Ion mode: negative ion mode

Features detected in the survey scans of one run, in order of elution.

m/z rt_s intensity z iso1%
206.970 4 2.2e1 - -
190.925 4 2.2e1 - -
132.867 4 6.1e0 - -
173.865 6 1.3e1 - -
180.902 6 6.1e0 - -
105.939 6 3.0e0 - -
196.867 6 2.0e0 - -
352.840 7 6.1e0 - -
152.913 7 4.1e0 - -
160.894 8 7.7e0 - -
118.938 8 4.1e0 - -
178.847 9 3.0e0 - -
146.938 10 1.6e1 - -
118.988 10 5.1e0 - -
142.892 10 2.0e0 - -
118.993 11 7.0e0 - -
143.902 11 2.0e0 - -
103.923 12 7.2e0 - -
161.897 12 4.1e0 - -
102.948 12 2.6e1 - -
207.984 12 2.0e0 - -
117.924 12 2.0e0 - -
115.921 14 4.1e0 - -
159.889 15 4.1e0 - -
134.988 16 1.8e1 - -
190.924 16 1.6e1 - -
206.922 16 5.1e0 - -
652.673 16 2.0e0 - -
174.881 17 1.1e1 - -
150.915 18 6.1e0 - -
183.013 18 1.8e1 - -
162.981 18 1.6e1 - -
161.896 18 4.7e0 - -
105.938 18 4.6e0 - -
197.898 18 3.0e0 - -
116.924 19 1.4e1 - -
270.848 19 2.0e0 - -
162.887 19 1.3e1 - -
178.985 20 9.9e0 - -
182.887 20 4.1e0 - -
